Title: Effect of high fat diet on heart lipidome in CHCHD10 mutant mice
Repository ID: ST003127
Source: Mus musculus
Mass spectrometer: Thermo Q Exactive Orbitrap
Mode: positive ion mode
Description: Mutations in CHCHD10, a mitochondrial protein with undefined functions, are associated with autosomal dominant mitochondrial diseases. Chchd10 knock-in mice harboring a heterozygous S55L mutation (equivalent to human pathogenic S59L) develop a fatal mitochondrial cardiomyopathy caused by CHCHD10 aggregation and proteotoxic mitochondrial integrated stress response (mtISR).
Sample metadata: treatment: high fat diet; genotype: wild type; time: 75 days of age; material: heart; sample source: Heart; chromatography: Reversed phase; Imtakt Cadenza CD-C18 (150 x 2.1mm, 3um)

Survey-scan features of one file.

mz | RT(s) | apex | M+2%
670.6333 | 1391 | 3.5e5 | -
648.7372 | 1392 | 6.2e6 | 13
788.6746 | 1392 | 3.7e6 | -
890.7221 | 1392 | 2.8e6 | -
630.5526 | 1392 | 2.3e6 | -
917.7408 | 1392 | 1.8e6 | -
967.7548 | 1392 | 1.1e6 | -
663.6274 | 1392 | 8.7e5 | -
648.4613 | 1392 | 7.9e5 | -
1018.8199 | 1392 | 7.5e5 | -
732.7212 | 1392 | 7.4e5 | -
636.6273 | 1392 | 6.9e5 | -
637.5562 | 1392 | 6.9e5 | -
939.7847 | 1392 | 6.5e5 | -
689.6429 | 1392 | 6.4e5 | -
844.7132 | 1392 | 5.8e5 | -
369.3512 | 1392 | 5.2e5 | -
810.7167 | 1392 | 4.5e5 | -
653.5477 | 1392 | 4.2e5 | -
772.2730 | 1392 | 4.0e5 | -
1187.7482 | 1393 | 8.0e5 | -
651.5345 | 1393 | 7.3e5 | -
940.7388 | 1393 | 6.2e5 | -
1083.8545 | 1393 | 5.5e5 | -
618.5128 | 1393 | 5.3e5 | -
573.4873 | 1393 | 4.5e5 | -
662.5709 | 1393 | 4.0e5 | -
1044.8356 | 1393 | 3.5e5 | -
992.7689 | 1394 | 5.1e6 | -
864.7056 | 1394 | 3.2e6 | -
587.5395 | 1394 | 7.0e5 | -
632.5280 | 1394 | 6.9e5 | -
604.6018 | 1394 | 6.6e5 | -
680.6543 | 1394 | 5.9e5 | -
341.3045 | 1394 | 4.9e5 | -
754.7271 | 1394 | 4.9e5 | -
1187.9970 | 1394 | 4.3e5 | -
724.7163 | 1396 | 2.4e6 | 10
710.6653 | 1396 | 1.1e6 | -
956.8031 | 1396 | 7.1e5 | -
1023.8832 | 1396 | 6.4e5 | -
684.6502 | 1396 | 5.0e5 | -
654.6387 | 1396 | 5.0e5 | -
942.7528 | 1397 | 5.4e6 | -
738.6595 | 1397 | 4.0e6 | -
842.7109 | 1397 | 2.5e6 | -
712.6443 | 1397 | 2.3e6 | 15
878.7223 | 1397 | 1.4e6 | -
940.7953 | 1397 | 1.3e6 | -
1018.7814 | 1397 | 1.1e6 | -
794.6448 | 1397 | 1.0e6 | -
997.8667 | 1397 | 9.3e5 | -
680.6904 | 1397 | 8.9e5 | -
631.5655 | 1397 | 8.0e5 | -
782.5701 | 1397 | 7.8e5 | -
982.8196 | 1397 | 7.0e5 | -
802.6908 | 1397 | 6.2e5 | -
522.5605 | 1397 | 6.1e5 | -
651.6478 | 1397 | 5.5e5 | -
904.7369 | 1397 | 5.2e5 | -
398.4354 | 1397 | 4.4e5 | -
642.6023 | 1397 | 3.8e5 | -
607.5647 | 1397 | 3.8e5 | -
822.7530 | 1397 | 3.7e5 | -
1070.8495 | 1398 | 2.9e6 | 29
838.7476 | 1398 | 2.4e6 | -
788.6154 | 1398 | 2.0e6 | -
811.6020 | 1398 | 1.5e6 | -
760.5840 | 1398 | 1.5e6 | -
836.6134 | 1398 | 1.1e6 | -
787.6035 | 1398 | 1.0e6 | -
787.6670 | 1398 | 1.0e6 | -
758.5678 | 1398 | 9.2e5 | -
768.5525 | 1398 | 9.1e5 | -
874.7850 | 1398 | 7.6e5 | -
848.7681 | 1398 | 5.1e5 | -
834.7525 | 1398 | 4.8e5 | -
784.5829 | 1398 | 4.7e5 | -
920.8211 | 1398 | 4.6e5 | -
636.5552 | 1398 | 4.5e5 | -
640.5873 | 1398 | 3.9e5 | -
903.8183 | 1398 | 3.9e5 | -
860.7311 | 1398 | 3.4e5 | -
916.7375 | 1399 | 2.7e6 | -
870.6950 | 1399 | 1.4e6 | 26
715.6571 | 1399 | 4.0e5 | -
1008.8341 | 1400 | 6.3e6 | -
864.7634 | 1400 | 4.3e6 | 21
1059.8506 | 1400 | 2.5e6 | -
856.7243 | 1400 | 1.8e6 | 17
750.6960 | 1400 | 9.1e5 | -
1189.0080 | 1400 | 4.9e5 | -
614.5711 | 1400 | 4.3e5 | -
890.7792 | 1402 | 7.2e6 | -
916.7948 | 1402 | 5.9e6 | -
837.5207 | 1402 | 3.8e6 | 15
1046.8530 | 1402 | 1.1e6 | 31
1035.8491 | 1402 | 9.8e5 | -
802.7637 | 1402 | 8.1e5 | -
1044.7953 | 1402 | 6.2e5 | -
768.7424 | 1402 | 4.9e5 | -
1171.9819 | 1402 | 4.9e5 | -
482.4045 | 1402 | 3.9e5 | -
639.5737 | 1402 | 3.8e5 | -
1052.8630 | 1402 | 3.4e5 | -
724.6803 | 1403 | 2.2e6 | 13
942.8092 | 1403 | 1.8e6 | -
338.3411 | 1403 | 8.7e5 | -
726.6589 | 1403 | 8.0e5 | -
737.0568 | 1403 | 5.2e5 | -
313.2733 | 1403 | 5.0e5 | -
776.5575 | 1403 | 4.5e5 | -
752.6749 | 1404 | 1.3e6 | -
738.7306 | 1404 | 1.0e6 | -
698.6642 | 1404 | 8.5e5 | -
896.7113 | 1404 | 5.7e5 | -
828.7785 | 1404 | 5.6e5 | -
412.4505 | 1404 | 5.5e5 | -
912.7606 | 1405 | 6.0e5 | -
1190.0115 | 1405 | 4.9e5 | -
808.6605 | 1405 | 4.0e5 | -
694.7060 | 1405 | 4.0e5 | -
985.6066 | 1405 | 3.7e5 | -
673.6478 | 1405 | 3.7e5 | -
526.4309 | 1405 | 3.5e5 | -
1084.8653 | 1406 | 6.9e6 | 33
665.6431 | 1406 | 1.3e6 | -
647.6327 | 1406 | 7.8e5 | -
750.5584 | 1406 | 6.6e5 | -
964.8345 | 1406 | 5.9e5 | -
781.6481 | 1408 | 4.7e6 | 20
778.6910 | 1408 | 2.0e6 | -
1028.8627 | 1408 | 9.3e5 | -
1014.8477 | 1408 | 8.9e5 | -
936.8006 | 1408 | 8.2e5 | -
1022.8553 | 1408 | 7.9e5 | -
662.9467 | 1408 | 7.9e5 | -
691.6584 | 1408 | 7.7e5 | -
900.8012 | 1408 | 7.2e5 | -
986.8130 | 1408 | 6.5e5 | -
638.5714 | 1408 | 5.6e5 | -
908.7628 | 1408 | 4.8e5 | -
639.6281 | 1408 | 4.2e5 | -
825.6871 | 1408 | 4.2e5 | -
952.8313 | 1408 | 3.8e5 | -
856.7382 | 1409 | 4.1e6 | 27
1020.7991 | 1409 | 3.0e6 | -
949.7248 | 1409 | 1.3e6 | -
968.8194 | 1409 | 8.6e5 | -
965.6977 | 1409 | 4.8e5 | -
1073.8658 | 1409 | 4.7e5 | -
682.6700 | 1409 | 3.9e5 | -
821.6619 | 1409 | 3.5e5 | -
621.6175 | 1409 | 3.4e5 | -
830.7222 | 1410 | 2.3e6 | 25
804.7071 | 1410 | 1.3e6 | -
872.7451 | 1410 | 6.1e5 | -
1047.8143 | 1410 | 5.3e5 | -
956.7669 | 1410 | 4.8e5 | -
1025.8971 | 1410 | 4.8e5 | -
708.6856 | 1410 | 4.1e5 | -
1060.8650 | 1411 | 3.5e6 | -
1010.8500 | 1411 | 2.8e6 | 21
898.7621 | 1411 | 7.6e5 | -
1051.9122 | 1411 | 5.7e5 | -
984.8346 | 1412 | 2.0e6 | -
900.7115 | 1412 | 7.0e5 | -
969.8237 | 1412 | 6.2e5 | -
873.6921 | 1412 | 6.1e5 | -
781.6115 | 1414 | 3.4e6 | 30
467.3152 | 1414 | 2.3e6 | -
923.7423 | 1414 | 1.9e6 | -
523.3776 | 1414 | 1.7e6 | -
659.5022 | 1414 | 1.7e6 | -
932.7676 | 1414 | 1.2e6 | -
643.4715 | 1414 | 9.6e5 | -
391.2836 | 1414 | 8.5e5 | -
373.2369 | 1414 | 8.2e5 | -
507.3464 | 1414 | 8.1e5 | -
832.6679 | 1414 | 7.9e5 | -
387.2522 | 1414 | 7.6e5 | -
708.7220 | 1414 | 7.3e5 | -
575.4089 | 1414 | 7.1e5 | -
989.8334 | 1414 | 6.2e5 | -
481.3309 | 1414 | 5.4e5 | -
964.8096 | 1415 | 6.6e6 | 27
951.7978 | 1415 | 6.5e6 | -
908.7399 | 1415 | 6.3e6 | 26
907.7252 | 1415 | 6.2e6 | -
936.7779 | 1415 | 4.4e6 | -
892.7942 | 1415 | 4.2e6 | 23
713.5494 | 1415 | 4.2e6 | 18
603.4399 | 1415 | 3.7e6 | 8
535.3776 | 1415 | 3.5e6 | -
671.5022 | 1415 | 3.2e6 | 10
645.4868 | 1415 | 2.8e6 | -
1036.8647 | 1415 | 2.6e6 | 22
577.4244 | 1415 | 2.3e6 | -
924.7508 | 1415 | 2.3e6 | -
591.4402 | 1415 | 2.2e6 | -
399.2524 | 1415 | 2.1e6 | -
509.3623 | 1415 | 2.0e6 | -
739.5651 | 1415 | 1.9e6 | -
455.3149 | 1415 | 1.7e6 | -
441.2994 | 1415 | 1.7e6 | -
866.7774 | 1415 | 1.6e6 | -
901.6458 | 1415 | 1.5e6 | -
933.7723 | 1415 | 1.4e6 | -
727.5656 | 1415 | 1.4e6 | -
752.7477 | 1415 | 1.3e6 | -
767.5970 | 1415 | 1.2e6 | -
876.8000 | 1415 | 1.2e6 | -
845.6804 | 1415 | 1.1e6 | -
395.3666 | 1415 | 9.9e5 | -
1087.8814 | 1415 | 9.8e5 | -
1062.8742 | 1415 | 9.5e5 | -
807.6276 | 1415 | 7.3e5 | -
699.5334 | 1415 | 7.0e5 | -
617.4558 | 1415 | 7.0e5 | -
667.6165 | 1415 | 6.5e5 | -
477.4450 | 1415 | 6.0e5 | -
545.5079 | 1415 | 5.5e5 | -
663.9482 | 1415 | 5.5e5 | -
439.2841 | 1415 | 5.3e5 | -
766.6907 | 1416 | 6.7e6 | -
918.8097 | 1416 | 4.9e6 | -
740.6752 | 1416 | 3.6e6 | -
944.8211 | 1416 | 2.7e6 | -
975.7387 | 1416 | 1.5e6 | -
327.3041 | 1416 | 7.5e5 | -
1001.7542 | 1416 | 7.3e5 | -
463.4294 | 1416 | 6.7e5 | -
793.5559 | 1416 | 6.0e5 | -
533.5078 | 1416 | 5.8e5 | -
685.5185 | 1416 | 5.0e5 | -
495.3466 | 1416 | 4.9e5 | -
1022.8131 | 1417 | 3.6e6 | -
804.7785 | 1417 | 1.2e6 | -
331.1897 | 1417 | 8.7e5 | -
865.5533 | 1418 | 2.1e6 | -
830.7938 | 1418 | 1.8e6 | -
550.5912 | 1418 | 1.6e6 | -
903.8182 | 1418 | 7.5e5 | -
914.7777 | 1418 | 7.0e5 | -
856.8110 | 1418 | 7.0e5 | -
1054.8773 | 1418 | 6.6e5 | -
547.4710 | 1418 | 6.4e5 | -
862.7842 | 1418 | 6.0e5 | -
991.7126 | 1418 | 4.9e5 | -
917.6978 | 1420 | 2.6e6 | 24
849.6927 | 1420 | 1.5e6 | -
976.7432 | 1420 | 1.0e6 | -
888.7616 | 1420 | 5.8e5 | -
850.7836 | 1420 | 5.7e5 | -
966.8481 | 1421 | 5.6e6 | -
938.8169 | 1421 | 3.6e6 | -
879.7410 | 1421 | 2.1e6 | -
897.6801 | 1421 | 1.6e6 | -
897.8635 | 1421 | 1.5e6 | -
929.8340 | 1421 | 1.3e6 | -
823.6766 | 1421 | 8.6e5 | -
888.7992 | 1421 | 6.1e5 | -
853.7265 | 1421 | 5.8e5 | -
875.7085 | 1422 | 2.3e6 | -
902.8147 | 1422 | 1.4e6 | -
1048.8299 | 1422 | 1.1e6 | -
915.8185 | 1422 | 8.5e5 | -
388.3414 | 1422 | 6.5e5 | -
891.6822 | 1422 | 6.3e5 | -
836.7682 | 1422 | 5.1e5 | -
751.5608 | 1422 | 5.0e5 | -
951.7391 | 1423 | 5.2e6 | -
1030.8779 | 1423 | 3.6e6 | -
952.8316 | 1423 | 2.7e6 | -
754.6905 | 1423 | 2.5e6 | -
1016.8624 | 1423 | 2.4e6 | -
926.8101 | 1423 | 1.8e6 | -
967.7138 | 1423 | 1.7e6 | -
409.3821 | 1423 | 1.3e6 | -
899.7080 | 1423 | 1.2e6 | -
1056.8923 | 1423 | 1.0e6 | -
925.7242 | 1424 | 5.5e6 | -
1004.8633 | 1424 | 3.8e6 | -
990.8473 | 1424 | 2.9e6 | -
1173.7999 | 1424 | 1.7e6 | 32
941.6984 | 1424 | 1.2e6 | -
958.7844 | 1424 | 7.8e5 | -
1042.8765 | 1424 | 6.8e5 | -
780.7065 | 1426 | 3.7e6 | -
977.7553 | 1426 | 1.8e6 | -
988.8302 | 1426 | 1.6e6 | -
426.4661 | 1426 | 1.4e6 | -
832.7376 | 1427 | 4.1e6 | -
1114.8794 | 1427 | 6.8e5 | -
984.7970 | 1427 | 5.4e5 | -
858.7531 | 1428 | 6.8e6 | -
806.7222 | 1428 | 4.3e6 | -
706.6482 | 1428 | 1.6e6 | -
1038.8795 | 1428 | 9.9e5 | -
1023.6607 | 1428 | 7.9e5 | -
931.7710 | 1428 | 7.3e5 | -
782.5680 | 1428 | 4.6e5 | -
953.7542 | 1429 | 6.9e6 | -
1169.7703 | 1429 | 3.2e6 | 41
1019.8809 | 1429 | 2.6e6 | -
989.8330 | 1429 | 1.1e6 | -
1003.7697 | 1429 | 1.0e6 | -
992.8627 | 1430 | 6.4e6 | -
1032.8921 | 1430 | 5.0e6 | -
1024.8298 | 1430 | 4.5e6 | -
908.7689 | 1430 | 4.2e6 | -
964.8310 | 1430 | 4.0e6 | -
934.7844 | 1430 | 3.4e6 | -
943.7136 | 1430 | 2.8e6 | -
969.7286 | 1430 | 1.9e6 | -
920.8226 | 1430 | 1.9e6 | -
1051.8479 | 1430 | 8.7e5 | -
851.7084 | 1433 | 2.7e6 | -
1090.8771 | 1433 | 2.5e6 | -
960.7984 | 1433 | 2.2e6 | -
946.8380 | 1433 | 1.7e6 | -
1058.9057 | 1433 | 1.4e6 | -
858.8251 | 1433 | 7.8e5 | -
768.7057 | 1434 | 7.4e6 | 19
930.8459 | 1434 | 5.8e6 | -
832.8109 | 1434 | 1.1e6 | -
1005.7864 | 1434 | 9.9e5 | -
769.6678 | 1435 | 3.7e6 | -
1018.8783 | 1435 | 3.0e6 | -
904.8291 | 1435 | 2.7e6 | -
890.8165 | 1435 | 2.4e6 | -
894.7057 | 1435 | 1.4e6 | -
825.6912 | 1435 | 8.3e5 | -
549.4876 | 1435 | 4.6e5 | -
940.8330 | 1436 | 6.2e6 | -
768.6642 | 1436 | 4.2e6 | -
916.8313 | 1436 | 3.8e6 | -
910.7837 | 1438 | 6.0e6 | -
876.7820 | 1438 | 5.4e6 | -
881.7590 | 1438 | 4.6e6 | 37
955.8497 | 1438 | 4.5e6 | -
928.8305 | 1438 | 4.5e6 | -
575.5029 | 1438 | 4.3e6 | -
855.7399 | 1438 | 2.5e6 | -
856.7456 | 1438 | 2.3e6 | -
1036.8632 | 1438 | 1.4e6 | -
919.7148 | 1439 | 3.8e6 | -
893.6992 | 1439 | 2.1e6 | -
979.7704 | 1439 | 1.7e6 | -
551.5026 | 1439 | 4.6e5 | -
372.3186 | 1441 | 1.4e6 | -
989.8304 | 1441 | 8.6e5 | -
782.7226 | 1442 | 4.3e6 | 22
969.7283 | 1442 | 8.9e5 | -
776.5564 | 1442 | 3.6e5 | -
391.2841 | 1444 | 4.3e5 | -
1026.8451 | 1445 | 4.4e6 | -
971.7436 | 1445 | 3.1e6 | -
625.5185 | 1445 | 1.3e6 | -
808.7377 | 1446 | 6.4e6 | -
1020.8936 | 1446 | 5.7e6 | -
945.7292 | 1446 | 3.4e6 | 26
981.7865 | 1446 | 2.8e6 | -
925.8994 | 1446 | 2.5e6 | -
904.7758 | 1446 | 2.2e6 | -
908.7745 | 1446 | 2.2e6 | -
925.7252 | 1446 | 1.6e6 | -
1060.9235 | 1446 | 1.3e6 | -
933.7887 | 1446 | 1.2e6 | -
991.8466 | 1446 | 1.2e6 | -
651.5336 | 1446 | 1.2e6 | -
760.5842 | 1446 | 9.6e5 | -
815.7826 | 1446 | 8.7e5 | -
936.7993 | 1447 | 7.2e6 | -
962.8151 | 1447 | 3.0e6 | -
1092.8933 | 1447 | 2.9e6 | -
1046.9075 | 1447 | 9.9e5 | -
835.7566 | 1448 | 5.3e6 | -
792.5530 | 1448 | 9.7e5 | -
857.8230 | 1450 | 1.8e6 | -
860.8405 | 1450 | 1.6e6 | -
523.4716 | 1451 | 3.7e6 | -
885.8598 | 1451 | 3.3e6 | -
1028.8598 | 1451 | 2.5e6 | -
549.4869 | 1451 | 1.9e6 | -
883.7713 | 1452 | 5.7e6 | -
907.7579 | 1452 | 5.1e6 | -
921.7280 | 1452 | 4.3e6 | -
896.7184 | 1452 | 2.3e6 | -
850.7327 | 1452 | 8.6e5 | -
857.7597 | 1453 | 4.2e6 | -
987.9030 | 1453 | 3.9e6 | -
551.5027 | 1456 | 3.2e6 | -
906.8462 | 1456 | 1.9e6 | -
996.8924 | 1457 | 6.4e6 | -
931.8497 | 1457 | 5.5e6 | -
901.7283 | 1457 | 5.1e6 | -
853.7248 | 1457 | 3.1e6 | -
895.7151 | 1457 | 2.9e6 | -
932.8082 | 1457 | 2.6e6 | -
